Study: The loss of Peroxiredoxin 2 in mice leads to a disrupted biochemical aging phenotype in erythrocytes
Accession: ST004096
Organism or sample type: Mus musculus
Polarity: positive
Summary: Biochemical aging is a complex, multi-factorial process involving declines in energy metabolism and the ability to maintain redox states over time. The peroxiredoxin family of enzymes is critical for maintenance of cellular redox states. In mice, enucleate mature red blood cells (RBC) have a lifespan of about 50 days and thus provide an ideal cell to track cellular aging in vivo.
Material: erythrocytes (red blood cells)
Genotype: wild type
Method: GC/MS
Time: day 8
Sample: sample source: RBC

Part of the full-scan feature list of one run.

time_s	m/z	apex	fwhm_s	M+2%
213	156.2	1.3e6	1	-
213	128.1	1.1e6	1	-
213	141.5	1.1e6	1	-
213	101.1	1.1e6	1	-
213	64.6	9.6e5	1	-
213	173.2	7.9e5	1	4
213	69.1	7.0e5	1	-
213	116.1	6.7e5	1	-
213	99.1	6.6e5	1	-
213	87.1	5.8e5	1	-
213	130.1	5.5e5	1	-
213	68.1	5.5e5	1	-
213	85.2	5.4e5	1	-
213	115.1	4.8e5	1	-
213	129.2	3.5e5	1	-
213	54.1	3.4e5	1	-
213	155.4	3.3e5	2	-
218	120.1	2.9e5	2	-
219	72.1	5.0e6	1	-
219	87.1	4.0e6	1	-
219	58.1	3.4e6	1	-
219	55.1	4.0e5	1	-
219	86.2	3.8e5	2	-
220	71.2	3.4e5	2	-
220	128.8	2.8e5	2	-
220	73.0	8.2e6	2	-
220	130.1	6.3e6	1	4
220	158.1	1.4e6	1	2
220	59.1	7.6e5	2	-
220	116.1	3.9e5	1	-
220	56.1	3.0e5	2	-
220	70.1	2.9e5	2	-
220	129.3	6.6e5	2	-
221	280.7	5.9e5	1	-
222	281.2	2.0e6	1	18
223	205.1	2.8e5	1	-
223	221.1	3.6e6	2	14
223	263.2	4.6e5	1	-
223	191.1	3.8e5	3	-
223	133.0	3.6e5	1	16
223	219.9	2.9e5	1	-
223	221.1	2.4e6	2	-
233	86.1	1.3e6	1	-
233	56.1	7.0e5	1	-
233	183.2	5.6e5	1	4
233	69.1	5.2e5	1	-
233	126.0	4.0e5	1	-
233	57.1	3.2e5	2	-
233	85.2	2.9e5	1	-
233	78.0	2.8e5	1	-
233	58.1	5.8e6	1	-
233	72.1	1.8e6	2	-
233	115.1	1.1e6	1	-
233	100.1	4.3e5	1	-
233	114.3	2.9e5	2	-
234	120.0	3.0e5	2	-
234	281.2	3.1e5	2	-
237	75.0	7.2e5	2	-
237	129.1	3.3e5	1	25
241	206.6	2.8e5	3	-
244	146.3	4.6e5	1	-
245	174.1	2.4e6	1	8
245	72.1	1.5e6	1	-
245	100.0	1.3e6	1	9
245	266.2	9.2e5	1	11
245	117.0	3.5e5	1	-
245	149.9	3.1e5	1	-
245	261.3	3.0e5	1	-
245	76.2	2.9e5	2	-
245	168.3	2.8e5	1	-
245	73.0	1.5e7	1	6
245	147.1	1.1e7	1	7
245	77.0	2.5e6	1	4
245	262.1	2.4e6	1	16
245	151.1	2.2e6	1	7
245	146.0	1.0e6	2	-
245	131.0	9.6e5	1	-
245	221.1	7.5e5	1	13
245	158.1	4.9e5	1	-
245	133.1	4.8e5	1	-
245	59.1	4.8e5	1	-
245	145.2	4.5e5	1	-
249	207.1	1.2e6	2	12
253	86.1	1.1e6	1	-
260	130.1	1.8e6	1	-
260	174.1	1.6e6	2	8
260	174.3	7.3e5	2	-
261	132.3	3.0e5	2	-
262	73.0	3.8e7	1	10
262	147.0	2.9e7	1	7
262	117.0	2.5e7	1	3
262	191.1	4.9e6	1	10
262	190.2	3.6e6	1	-
262	66.1	3.2e6	1	2
262	71.9	1.9e6	1	-
262	133.0	1.8e6	1	8
262	145.8	1.5e6	1	-
262	59.1	1.5e6	1	-
262	131.1	1.3e6	1	-
262	219.2	1.2e6	1	13
262	88.1	9.9e5	1	-
262	55.0	8.2e5	2	-
262	58.1	8.1e5	1	-
262	145.1	7.3e5	2	-
262	101.1	6.1e5	1	-
262	115.1	6.0e5	1	-
262	189.2	5.8e5	1	-
262	87.1	5.2e5	1	-
262	61.0	4.3e5	1	10
262	132.0	3.5e5	1	-
262	103.0	3.3e5	1	-
262	57.1	3.3e5	1	-
262	129.1	3.2e5	1	-
262	116.0	7.7e5	1	-
262	71.1	6.5e5	2	-
262	52.1	4.4e5	1	-
262	102.1	3.3e5	2	-
266	221.2	3.0e5	1	-
268	73.0	4.8e6	1	-
268	147.1	1.1e6	2	-
268	192.1	6.5e5	1	6
268	103.1	4.9e5	1	-
268	188.2	2.8e5	3	-
268	225.1	3.3e5	2	-
270	75.0	6.4e5	2	-
270	160.2	3.3e5	1	-
282	75.0	1.1e6	1	-
282	188.2	6.4e5	1	-
282	59.1	4.3e5	1	-
282	72.1	4.3e5	1	-
282	101.1	2.9e5	1	-
282	203.2	2.8e5	1	-
282	143.1	2.9e6	1	5
282	70.1	5.8e5	1	-
284	198.1	6.4e6	1	4
284	85.0	5.4e6	1	-
284	72.1	2.8e6	1	-
284	120.0	1.5e6	1	3
284	69.0	9.5e5	1	-
284	170.1	8.6e5	1	7
284	255.2	5.6e5	1	10
284	196.8	4.0e5	1	-
284	86.1	5.5e7	1	-
284	73.0	2.2e7	1	7
284	77.0	6.6e6	1	3
284	58.1	3.9e6	1	-
284	56.1	3.7e6	1	-
284	57.1	2.4e6	1	-
284	70.1	2.2e6	1	-
284	127.1	1.4e6	1	6
284	71.2	9.6e5	1	-
284	76.1	9.1e5	1	-
284	130.2	9.1e5	1	-
284	59.1	6.7e5	1	-
284	197.3	6.4e5	2	-
284	129.7	5.1e5	1	-
284	113.1	4.7e5	1	-
284	55.1	4.7e5	1	-
284	63.0	3.4e5	1	-
284	54.1	3.1e5	1	-
284	119.2	2.8e5	1	-
284	84.1	1.0e6	2	-
285	71.8	3.1e5	2	-
285	116.1	6.9e6	1	3
285	147.1	1.6e6	2	-
285	115.0	4.0e5	1	-
285	148.2	3.4e5	2	-
285	190.2	3.1e5	2	-
287	170.1	5.0e5	1	-
291	75.0	1.0e6	2	-
291	82.1	8.1e5	1	-
291	67.1	8.0e5	1	-
291	55.1	7.4e5	2	-
291	81.1	5.7e5	1	-
291	83.1	3.8e5	1	-
292	59.1	3.5e5	2	-
293	143.1	2.1e6	1	5
293	72.3	7.6e5	1	-
293	70.1	3.1e5	1	-
293	188.2	3.1e5	2	-
295	73.0	3.8e6	2	-
295	102.1	3.3e6	1	4
295	147.2	1.5e6	2	13
295	146.6	5.9e5	2	-
301	130.0	7.4e5	1	-
301	188.1	5.4e5	1	15
301	72.3	4.8e5	2	-
301	174.2	3.4e5	1	-
301	74.1	2.8e5	2	-
305	158.2	3.5e5	2	-
306	188.1	2.8e5	2	-
306	147.1	9.4e5	3	-
308	191.2	6.0e5	1	-
319	281.1	2.8e5	2	-
319	146.6	5.8e5	2	-
319	91.1	3.5e6	1	-
319	92.1	2.3e6	1	-
319	148.2	1.0e6	1	-
319	77.1	4.9e5	2	-
319	65.0	4.7e5	1	-
319	90.0	4.3e5	1	-
319	105.1	3.1e5	1	-
319	78.1	2.8e5	2	-
323	241.1	3.8e5	1	16
325	72.2	6.3e5	2	-
325	261.2	3.2e5	1	12
325	73.0	5.3e6	1	9
325	221.2	1.7e6	1	11
325	147.1	1.6e6	1	10
325	248.1	7.0e5	1	10
325	225.1	5.9e5	1	14
325	336.2	3.6e5	1	-
325	151.1	3.1e5	1	7
327	83.7	3.5e5	2	-
327	126.1	1.5e6	2	-
327	71.1	8.5e5	2	-
327	70.1	4.3e5	3	-
327	56.1	6.6e5	2	-
327	99.1	5.6e5	2	-
327	84.1	4.8e5	2	-
334	73.0	4.3e6	2	-
334	221.1	2.5e6	1	14
334	225.1	1.5e6	1	10
334	248.2	4.8e5	1	-
334	77.0	4.7e5	2	-
334	72.2	4.4e5	2	-
338	73.1	4.8e6	1	9
338	147.1	2.2e6	1	-
338	192.1	6.3e5	1	-
338	151.1	5.9e5	1	19
338	72.1	5.7e5	2	-
338	77.0	5.5e5	1	-
338	103.0	4.8e5	1	-
338	148.1	4.3e5	1	-
338	174.2	3.4e5	1	22
338	173.8	3.2e5	2	-
342	100.2	7.0e5	1	-
348	211.1	3.8e5	2	11
349	174.2	8.4e5	1	5
351	72.5	3.2e5	2	-
360	147.1	1.6e6	1	9
360	189.2	8.1e5	1	-
360	171.1	3.0e5	2	-
368	170.2	4.8e5	2	6
371	298.0	8.3e6	2	-
371	296.1	2.5e6	1	-
371	205.9	7.2e5	1	-
371	310.9	4.1e5	2	-
371	299.0	2.0e8	1	12
371	73.0	7.2e7	1	6
371	314.1	2.6e7	1	11
371	133.0	1.3e7	1	30
371	283.1	1.1e7	1	14
371	207.1	9.8e6	1	20
371	211.0	9.2e6	1	8
371	147.1	6.9e6	1	11
371	193.0	6.6e6	1	22
371	191.0	6.4e6	1	-
371	225.1	4.7e6	1	-
371	296.6	4.0e6	1	-
371	131.0	3.3e6	1	-
371	59.1	2.6e6	1	26
371	189.1	2.3e6	1	-
371	115.0	2.3e6	1	-
371	312.7	2.2e6	1	-
371	192.1	2.2e6	1	-
371	205.1	2.1e6	1	-
371	295.6	2.0e6	1	-
371	119.0	1.9e6	1	-
371	181.0	1.7e6	1	-
371	295.1	1.7e6	2	-
371	132.1	1.6e6	1	-
371	137.0	1.5e6	1	9
371	117.0	1.5e6	1	-
371	227.1	1.5e6	1	14
371	221.1	1.4e6	1	-
371	210.2	1.4e6	2	-
371	121.0	1.3e6	1	-
371	151.0	1.3e6	1	13
371	269.1	1.3e6	1	15
371	293.3	1.0e6	1	-
371	190.1	1.0e6	1	-
371	71.1	9.6e5	1	-
371	179.1	8.7e5	1	-
371	311.8	8.6e5	1	-
371	281.8	8.4e5	1	-
371	57.1	7.8e5	1	-
371	165.0	7.3e5	1	-
371	58.1	7.3e5	1	-
371	177.1	6.8e5	2	-
371	267.1	6.6e5	1	-
371	167.0	6.2e5	1	15
371	163.1	6.2e5	1	-
371	183.0	6.2e5	1	9
371	222.2	5.7e5	1	-
371	123.0	5.3e5	1	6
371	145.0	4.9e5	1	-
371	292.4	4.6e5	1	-
371	223.1	4.5e5	1	-
371	224.1	4.5e5	2	-
371	204.0	4.4e5	1	-
371	253.1	4.4e5	1	-
371	120.1	4.2e5	1	-
371	104.0	4.2e5	1	-
371	255.1	4.0e5	1	16
371	118.1	3.9e5	1	-
371	180.0	3.9e5	2	-
371	102.1	3.7e5	1	-
371	178.0	3.4e5	1	-
371	55.1	3.3e5	1	-
371	268.1	3.2e5	1	-
371	85.1	3.1e5	1	-
371	90.0	3.0e5	1	-
371	150.1	3.0e5	1	-
371	203.3	2.9e5	1	-
371	176.1	2.9e5	1	-
371	197.0	2.9e5	1	21
371	166.0	2.9e5	1	-
371	79.1	2.8e5	1	-
372	91.1	3.8e6	1	-
372	92.1	2.7e6	1	-
372	77.0	2.1e6	1	-
372	313.4	2.1e6	2	-
372	71.2	1.4e6	2	-
372	103.0	1.4e6	1	-
372	162.1	1.3e6	1	-
372	210.1	1.2e6	2	-
372	105.0	1.1e6	1	25
372	204.7	1.0e6	1	-
372	206.2	9.3e5	2	-
372	146.1	8.0e5	1	-
372	294.0	8.0e5	1	-
372	70.1	7.0e5	1	-
372	116.1	5.3e5	1	-
372	89.0	4.6e5	1	-
372	178.5	4.2e5	1	-
372	78.1	4.2e5	1	-
372	224.4	3.9e5	2	-
372	65.1	3.8e5	1	-
372	188.3	3.7e5	1	-
372	87.1	3.5e5	1	-
372	114.6	5.3e5	1	-
373	70.1	5.1e5	2	-
374	170.2	5.6e5	1	-
374	100.1	2.9e5	1	-
384	73.0	1.7e6	1	-
386	142.1	1.8e6	1	5
395	146.7	2.9e5	1	-
405	295.2	3.4e5	1	-
405	73.0	2.8e6	3	14
405	207.1	1.5e6	3	-
406	208.2	3.5e5	3	-
414	204.2	2.9e6	1	10
414	218.2	2.1e6	1	8
414	147.1	9.3e5	1	9
414	100.0	4.5e5	1	8
414	188.1	3.3e5	1	-
414	203.4	3.1e5	1	-
414	278.2	3.1e5	1	12
414	72.0	2.9e5	2	-
414	73.0	3.6e6	1	14
415	241.1	2.0e6	1	8
415	256.2	3.6e5	1	-
415	113.0	2.7e5	1	-
422	72.2	4.2e5	2	-
422	215.9	3.3e5	1	-
422	216.4	3.0e5	1	-
426	112.1	3.2e5	1	-
426	218.1	8.2e5	1	-
426	219.2	6.6e5	1	15
426	117.2	4.2e5	1	-
426	73.0	1.6e6	1	-
444	126.1	3.4e6	1	1
445	125.3	4.5e5	1	-
467	147.2	3.9e5	3	-
470	92.1	3.6e6	1	1
470	91.1	3.4e6	1	-
470	190.2	9.0e5	1	7
470	281.1	7.1e5	1	16
470	57.1	5.8e5	1	13
470	90.2	5.2e5	1	-
470	77.0	4.1e5	1	-
470	65.1	3.5e5	1	-
470	133.1	3.5e5	1	-
470	78.1	3.0e5	1	-
470	73.1	2.0e6	1	-
470	105.1	3.7e5	1	-
473	73.0	1.7e6	1	14
473	147.1	7.9e5	2	-
484	194.9	5.7e5	1	-
484	196.1	8.1e6	1	5
484	73.0	4.4e6	1	9
484	195.4	1.1e6	1	-
484	77.0	6.6e5	1	4
484	194.2	4.0e5	2	-
484	270.2	3.3e5	1	-
485	147.1	9.3e5	1	12
487	232.2	5.8e5	1	6
489	73.0	2.3e6	2	-
489	147.1	9.5e5	2	8
